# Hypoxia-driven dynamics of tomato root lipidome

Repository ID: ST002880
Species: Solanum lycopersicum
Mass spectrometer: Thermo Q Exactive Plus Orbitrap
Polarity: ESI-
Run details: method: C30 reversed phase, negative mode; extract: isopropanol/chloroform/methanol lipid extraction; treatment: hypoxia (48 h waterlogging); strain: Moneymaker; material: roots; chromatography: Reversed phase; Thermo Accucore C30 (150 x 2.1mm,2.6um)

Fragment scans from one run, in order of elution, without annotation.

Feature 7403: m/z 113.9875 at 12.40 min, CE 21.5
Dominant, above 60% of base peak at m/z 68.994 69.998.
Minor, 5-25% at m/z 97.930 113.987.
Trace, below 5% at m/z 57.033 58.037 74.067 99.897.

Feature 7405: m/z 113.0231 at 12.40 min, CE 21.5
Dominant, above 60% of base peak at m/z 68.994.
Trace, below 5% at m/z 59.049.

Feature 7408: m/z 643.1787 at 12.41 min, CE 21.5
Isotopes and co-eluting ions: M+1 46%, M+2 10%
Dominant, above 60% of base peak at m/z 158.974.
Major, 25-60% at m/z 115.919 451.379.
Minor, 5-25% at m/z 100.932 122.159 152.994 162.009 181.087 209.082 387.375 475.793 476.295 479.386 634.905.

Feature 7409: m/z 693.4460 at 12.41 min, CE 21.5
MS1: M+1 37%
Dominant, above 60% of base peak at m/z 68.998 227.201 279.233 415.226.
Major, 25-60% at m/z 68.994 152.995 255.233 277.217 413.210 433.237.
Minor, 5-25% at m/z 77.054 78.957 227.222 391.229 431.221 465.260 651.843.
Trace, below 5% at m/z 241.218.

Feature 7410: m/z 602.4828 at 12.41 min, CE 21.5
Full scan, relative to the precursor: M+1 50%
Dominant, above 60% of base peak at m/z 602.483.
Minor, 5-25% at m/z 66.944.
Trace, below 5% at m/z 67.888 111.873 167.182 187.840 222.260 366.759 547.814.

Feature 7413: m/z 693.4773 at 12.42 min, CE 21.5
Dominant, above 60% of base peak at m/z 693.468.
Major, 25-60% at m/z 227.201 279.233 415.225.
Minor, 5-25% at m/z 78.957 152.995 255.233 277.218 413.212 431.221 433.235.
Trace, below 5% at m/z 77.054 134.071 356.011 391.226 520.116 581.090.

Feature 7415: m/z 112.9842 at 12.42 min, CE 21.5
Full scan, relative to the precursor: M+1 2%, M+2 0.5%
Dominant, above 60% of base peak at m/z 68.994.
Minor, 5-25% at m/z 112.984.
Trace, below 5% at m/z 59.049 70.010 70.014.

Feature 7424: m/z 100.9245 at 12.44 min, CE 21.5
Dominant, above 60% of base peak at m/z 100.925.
Trace, below 5% at m/z 57.892.

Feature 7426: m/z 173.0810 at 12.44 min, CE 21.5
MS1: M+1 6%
Dominant, above 60% of base peak at m/z 173.081.
Major, 25-60% at m/z 111.080.
Minor, 5-25% at m/z 59.012 99.924 100.932 115.919 116.927 129.091.
Trace, below 5% at m/z 87.050 127.112 147.180.

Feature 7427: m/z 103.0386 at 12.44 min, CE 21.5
Dominant, above 60% of base peak at m/z 57.033.
Major, 25-60% at m/z 103.038.
Minor, 5-25% at m/z 59.049 75.035 100.925.

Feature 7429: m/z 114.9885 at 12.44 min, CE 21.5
Dominant, above 60% of base peak at m/z 99.924.
Major, 25-60% at m/z 68.994.
Minor, 5-25% at m/z 97.930.
Trace, below 5% at m/z 64.048 84.985.

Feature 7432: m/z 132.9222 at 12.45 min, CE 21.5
Dominant, above 60% of base peak at m/z 115.919.
Minor, 5-25% at m/z 70.070 100.932 132.922.
Trace, below 5% at m/z 99.924 116.920.

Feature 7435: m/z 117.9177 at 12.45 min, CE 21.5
Dominant, above 60% of base peak at m/z 99.924.
Major, 25-60% at m/z 117.918.
Minor, 5-25% at m/z 71.051 100.924.
Trace, below 5% at m/z 76.095 101.922.

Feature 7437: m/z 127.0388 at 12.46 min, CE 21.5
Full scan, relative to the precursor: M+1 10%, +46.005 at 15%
Dominant, above 60% of base peak at m/z 69.931 69.936.
Major, 25-60% at m/z 83.049 127.039.

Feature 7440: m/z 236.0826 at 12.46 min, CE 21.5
Dominant, above 60% of base peak at m/z 176.024 178.040.
Major, 25-60% at m/z 91.930 103.919 174.009.
Minor, 5-25% at m/z 106.954 236.084.

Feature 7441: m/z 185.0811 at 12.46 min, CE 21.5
Dominant, above 60% of base peak at m/z 140.899 141.091 156.894 185.081.
Minor, 5-25% at m/z 125.096 145.945.

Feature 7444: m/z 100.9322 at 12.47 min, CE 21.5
Dominant, above 60% of base peak at m/z 100.932.
Major, 25-60% at m/z 99.924 100.925.
Trace, below 5% at m/z 100.903 101.023.

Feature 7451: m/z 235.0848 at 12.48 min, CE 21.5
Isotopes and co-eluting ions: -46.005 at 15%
Dominant, above 60% of base peak at m/z 145.016 146.958.
Major, 25-60% at m/z 90.932 103.919 128.985.
Minor, 5-25% at m/z 55.044 173.010.

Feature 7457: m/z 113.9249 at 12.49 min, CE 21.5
Dominant, above 60% of base peak at m/z 68.994 69.998 113.925.
Minor, 5-25% at m/z 97.930.
Trace, below 5% at m/z 51.077 96.074.

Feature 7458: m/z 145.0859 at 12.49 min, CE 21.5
Dominant, above 60% of base peak at m/z 115.919.
Major, 25-60% at m/z 100.932.
Minor, 5-25% at m/z 83.049 99.080 101.060 116.920 145.086.
Trace, below 5% at m/z 99.924 101.932 116.927 136.145.

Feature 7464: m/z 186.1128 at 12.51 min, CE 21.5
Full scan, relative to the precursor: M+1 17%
Dominant, above 60% of base peak at m/z 125.096 186.113.
Minor, 5-25% at m/z 142.897 158.892.
Trace, below 5% at m/z 142.095.

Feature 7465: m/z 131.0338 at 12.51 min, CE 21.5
Dominant, above 60% of base peak at m/z 87.044 113.924.
Major, 25-60% at m/z 85.064 99.924 131.034.

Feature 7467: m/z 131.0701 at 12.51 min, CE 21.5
Dominant, above 60% of base peak at m/z 87.043 113.925 131.070.
Major, 25-60% at m/z 85.064 99.924.

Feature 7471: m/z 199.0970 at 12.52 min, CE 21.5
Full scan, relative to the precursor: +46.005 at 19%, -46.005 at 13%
Dominant, above 60% of base peak at m/z 155.106 199.097.
Minor, 5-25% at m/z 96.925 127.112 152.915 156.893 166.890 194.912.

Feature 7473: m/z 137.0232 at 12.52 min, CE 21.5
Dominant, above 60% of base peak at m/z 93.033 137.024.
Minor, 5-25% at m/z 62.898 69.892 89.124 98.877 108.020 109.962.

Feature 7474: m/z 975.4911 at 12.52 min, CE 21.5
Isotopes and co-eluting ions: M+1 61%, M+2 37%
Dominant, above 60% of base peak at m/z 149.936 193.926.
Major, 25-60% at m/z 146.922 147.920 192.928.
Minor, 5-25% at m/z 90.932 91.930.
Trace, below 5% at m/z 103.930 148.938 301.959 476.948 523.259 744.923 867.675 878.269.

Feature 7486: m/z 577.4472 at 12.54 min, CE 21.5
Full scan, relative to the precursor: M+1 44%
Dominant, above 60% of base peak at m/z 263.165.
Major, 25-60% at m/z 577.448.
Minor, 5-25% at m/z 357.420.
Trace, below 5% at m/z 150.154 455.346.

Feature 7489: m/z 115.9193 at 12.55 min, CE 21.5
Dominant, above 60% of base peak at m/z 115.919.
Minor, 5-25% at m/z 99.924.

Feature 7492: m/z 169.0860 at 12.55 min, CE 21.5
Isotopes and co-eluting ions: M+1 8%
Dominant, above 60% of base peak at m/z 125.096.
Major, 25-60% at m/z 169.086.
Minor, 5-25% at m/z 71.049 125.060.
Trace, below 5% at m/z 97.064 134.008 141.091.

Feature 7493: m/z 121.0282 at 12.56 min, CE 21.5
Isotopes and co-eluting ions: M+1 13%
Dominant, above 60% of base peak at m/z 121.028.
Minor, 5-25% at m/z 94.028.
Trace, below 5% at m/z 59.970 113.143.

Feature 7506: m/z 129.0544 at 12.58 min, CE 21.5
Dominant, above 60% of base peak at m/z 85.028.
Major, 25-60% at m/z 84.984 99.924 101.023 129.055.

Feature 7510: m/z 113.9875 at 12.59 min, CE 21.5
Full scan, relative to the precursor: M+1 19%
Dominant, above 60% of base peak at m/z 68.994 69.998.
Minor, 5-25% at m/z 97.930 113.988.
Trace, below 5% at m/z 51.013.

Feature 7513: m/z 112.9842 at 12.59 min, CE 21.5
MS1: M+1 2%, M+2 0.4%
Dominant, above 60% of base peak at m/z 68.994.
Minor, 5-25% at m/z 112.984.
Trace, below 5% at m/z 59.049.

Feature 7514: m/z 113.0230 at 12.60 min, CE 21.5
Dominant, above 60% of base peak at m/z 68.994.
Trace, below 5% at m/z 57.033 59.049.

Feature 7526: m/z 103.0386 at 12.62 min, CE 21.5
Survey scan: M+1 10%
Dominant, above 60% of base peak at m/z 57.033.
Major, 25-60% at m/z 70.893 103.039.
Minor, 5-25% at m/z 59.049 78.008.

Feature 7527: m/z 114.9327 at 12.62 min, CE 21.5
Dominant, above 60% of base peak at m/z 114.933.
Major, 25-60% at m/z 68.994 99.924.
Minor, 5-25% at m/z 71.012 89.980.

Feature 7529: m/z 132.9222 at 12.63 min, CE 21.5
Dominant, above 60% of base peak at m/z 115.919.
Minor, 5-25% at m/z 70.072 100.932 132.922.
Trace, below 5% at m/z 70.067 116.919.

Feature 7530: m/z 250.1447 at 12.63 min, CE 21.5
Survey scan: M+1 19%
Dominant, above 60% of base peak at m/z 250.145.
Trace, below 5% at m/z 86.070 150.114 204.979 207.769.

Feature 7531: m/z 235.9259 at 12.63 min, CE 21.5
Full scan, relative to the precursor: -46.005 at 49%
Dominant, above 60% of base peak at m/z 176.025 178.040.
Major, 25-60% at m/z 91.930 174.009.
Minor, 5-25% at m/z 69.938 82.002 103.919 189.985.

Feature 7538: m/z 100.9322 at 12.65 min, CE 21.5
Dominant, above 60% of base peak at m/z 100.932.
Major, 25-60% at m/z 99.924 100.925.
Trace, below 5% at m/z 101.023.

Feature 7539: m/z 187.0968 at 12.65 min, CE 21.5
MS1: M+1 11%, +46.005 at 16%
Dominant, above 60% of base peak at m/z 187.097.
Major, 25-60% at m/z 125.096.
Minor, 5-25% at m/z 143.898 158.892 159.893.
Trace, below 5% at m/z 87.068 99.924 99.975 126.100 142.897 143.107 161.155.

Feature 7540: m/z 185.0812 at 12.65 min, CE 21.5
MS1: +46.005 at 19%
Dominant, above 60% of base peak at m/z 141.091 156.894 185.081.
Major, 25-60% at m/z 140.899.
Minor, 5-25% at m/z 97.064 123.080 125.095 128.046 175.069.

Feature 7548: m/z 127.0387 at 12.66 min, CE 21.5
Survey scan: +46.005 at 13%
Dominant, above 60% of base peak at m/z 71.199 71.203 83.049.
Major, 25-60% at m/z 70.352 71.192 78.221 100.160 127.039.

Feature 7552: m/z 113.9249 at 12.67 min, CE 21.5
Dominant, above 60% of base peak at m/z 68.994 69.998 113.925.
Minor, 5-25% at m/z 97.930.

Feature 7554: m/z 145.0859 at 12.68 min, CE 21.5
Dominant, above 60% of base peak at m/z 115.919.
Major, 25-60% at m/z 100.932.
Minor, 5-25% at m/z 71.085 83.049 99.080 101.059 116.919 145.086.
Trace, below 5% at m/z 71.090 99.924 101.932 116.927.

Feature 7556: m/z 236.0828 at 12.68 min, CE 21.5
Dominant, above 60% of base peak at m/z 176.025 178.040.
Minor, 5-25% at m/z 51.986 69.927 75.102 84.919 85.087 91.930 103.919 158.815 174.008 236.083.

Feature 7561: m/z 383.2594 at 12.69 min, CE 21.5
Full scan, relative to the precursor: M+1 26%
Dominant, above 60% of base peak at m/z 383.260.
Trace, below 5% at m/z 104.985.

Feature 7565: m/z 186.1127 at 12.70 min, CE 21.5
Dominant, above 60% of base peak at m/z 125.096 186.113.
Minor, 5-25% at m/z 142.897 158.892.
Trace, below 5% at m/z 94.875 140.887.

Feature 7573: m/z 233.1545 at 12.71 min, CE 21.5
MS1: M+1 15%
Dominant, above 60% of base peak at m/z 233.154.
Trace, below 5% at m/z 71.087 81.012 83.048 127.037 188.942.

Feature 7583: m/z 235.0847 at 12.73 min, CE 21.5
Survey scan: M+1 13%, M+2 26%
Dominant, above 60% of base peak at m/z 90.932 145.016 146.959.
Minor, 5-25% at m/z 198.216.

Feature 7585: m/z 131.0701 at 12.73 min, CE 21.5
Dominant, above 60% of base peak at m/z 87.044 113.925.
Major, 25-60% at m/z 85.064 131.070.
Minor, 5-25% at m/z 99.924 100.000.

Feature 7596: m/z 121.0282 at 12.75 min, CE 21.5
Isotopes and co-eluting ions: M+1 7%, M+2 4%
Dominant, above 60% of base peak at m/z 121.028.
Minor, 5-25% at m/z 70.890.
Trace, below 5% at m/z 85.916 96.965.

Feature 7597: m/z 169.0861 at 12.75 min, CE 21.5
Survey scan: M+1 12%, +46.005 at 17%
Dominant, above 60% of base peak at m/z 125.096.
Major, 25-60% at m/z 169.086.
Trace, below 5% at m/z 71.049 125.060.

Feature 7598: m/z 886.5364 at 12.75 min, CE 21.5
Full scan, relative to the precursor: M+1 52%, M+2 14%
Dominant, above 60% of base peak at m/z 158.974.
Major, 25-60% at m/z 115.919.
Minor, 5-25% at m/z 100.932.
Trace, below 5% at m/z 116.927 213.055 253.956 319.286 615.907 779.146.

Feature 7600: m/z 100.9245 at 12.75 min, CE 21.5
Dominant, above 60% of base peak at m/z 100.925.
Trace, below 5% at m/z 62.035 94.978.

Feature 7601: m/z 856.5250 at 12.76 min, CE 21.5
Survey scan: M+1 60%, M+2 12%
Dominant, above 60% of base peak at m/z 158.974.
Major, 25-60% at m/z 115.919.
Minor, 5-25% at m/z 100.932.
Trace, below 5% at m/z 71.891 116.927 219.264 297.323 487.164 528.990 547.875 748.757.

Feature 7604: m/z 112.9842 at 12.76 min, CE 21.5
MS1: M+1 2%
Dominant, above 60% of base peak at m/z 68.994.
Minor, 5-25% at m/z 112.984.

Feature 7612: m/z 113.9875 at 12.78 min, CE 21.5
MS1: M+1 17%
Dominant, above 60% of base peak at m/z 68.994 69.998.
Minor, 5-25% at m/z 97.930 113.987.
Trace, below 5% at m/z 65.979.

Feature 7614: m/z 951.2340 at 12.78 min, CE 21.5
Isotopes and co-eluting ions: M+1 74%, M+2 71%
Dominant, above 60% of base peak at m/z 91.021 165.040.
Major, 25-60% at m/z 223.028 239.059.
Minor, 5-25% at m/z 149.008 297.047 313.079.
Trace, below 5% at m/z 74.989 93.000 239.082 361.754 417.279 504.343 550.093 590.792 790.580 816.900 896.948.

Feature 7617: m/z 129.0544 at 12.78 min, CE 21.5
Dominant, above 60% of base peak at m/z 85.028 99.924 129.054.

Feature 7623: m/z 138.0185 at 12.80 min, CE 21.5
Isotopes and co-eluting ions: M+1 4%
Dominant, above 60% of base peak at m/z 138.018.
Minor, 5-25% at m/z 108.020.
Trace, below 5% at m/z 51.965 111.007.

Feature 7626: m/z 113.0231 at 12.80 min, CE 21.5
Dominant, above 60% of base peak at m/z 68.994.
Trace, below 5% at m/z 59.049.

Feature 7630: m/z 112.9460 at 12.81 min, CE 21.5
Dominant, above 60% of base peak at m/z 68.994.
Trace, below 5% at m/z 59.049.

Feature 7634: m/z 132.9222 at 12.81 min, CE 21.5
Dominant, above 60% of base peak at m/z 115.919.
Minor, 5-25% at m/z 100.932 132.922.
Trace, below 5% at m/z 116.920.

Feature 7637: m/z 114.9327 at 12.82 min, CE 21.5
Dominant, above 60% of base peak at m/z 99.924 114.933.
Major, 25-60% at m/z 68.994.
Minor, 5-25% at m/z 97.930.
Trace, below 5% at m/z 71.049.

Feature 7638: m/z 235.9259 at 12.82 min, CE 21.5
Dominant, above 60% of base peak at m/z 176.024 178.040.
Major, 25-60% at m/z 91.930 103.919 174.009.
Minor, 5-25% at m/z 57.086 84.054 87.924 129.843 157.849.

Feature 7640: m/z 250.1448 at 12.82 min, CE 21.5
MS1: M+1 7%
Dominant, above 60% of base peak at m/z 250.145.
Minor, 5-25% at m/z 71.053.
Trace, below 5% at m/z 71.049 86.951 134.986 161.997.

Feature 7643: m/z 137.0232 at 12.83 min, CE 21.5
Dominant, above 60% of base peak at m/z 93.033 137.023.
Major, 25-60% at m/z 70.999 71.003.

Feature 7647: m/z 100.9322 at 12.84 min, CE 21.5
Dominant, above 60% of base peak at m/z 100.932.
Trace, below 5% at m/z 55.010.

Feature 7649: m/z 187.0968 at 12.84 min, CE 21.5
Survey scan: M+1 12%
Dominant, above 60% of base peak at m/z 187.097.
Major, 25-60% at m/z 125.096.
Minor, 5-25% at m/z 143.898 158.892 159.893.
Trace, below 5% at m/z 126.099 142.897 143.962 169.087.

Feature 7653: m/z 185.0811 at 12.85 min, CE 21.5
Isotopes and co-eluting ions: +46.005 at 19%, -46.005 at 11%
Dominant, above 60% of base peak at m/z 141.091 156.893 185.082.
Major, 25-60% at m/z 70.894 140.899.
Minor, 5-25% at m/z 66.950 123.080 125.096 167.070.

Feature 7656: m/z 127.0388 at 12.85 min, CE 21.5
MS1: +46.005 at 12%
Dominant, above 60% of base peak at m/z 70.460.
Major, 25-60% at m/z 83.049 127.039.
Minor, 5-25% at m/z 74.478 77.850 116.733.

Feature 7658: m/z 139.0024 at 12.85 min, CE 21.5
Dominant, above 60% of base peak at m/z 111.007 139.003.
Major, 25-60% at m/z 67.017.

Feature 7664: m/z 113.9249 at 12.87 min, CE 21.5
Dominant, above 60% of base peak at m/z 68.994 69.998 113.925.
Minor, 5-25% at m/z 97.930.
Trace, below 5% at m/z 77.881 85.931.
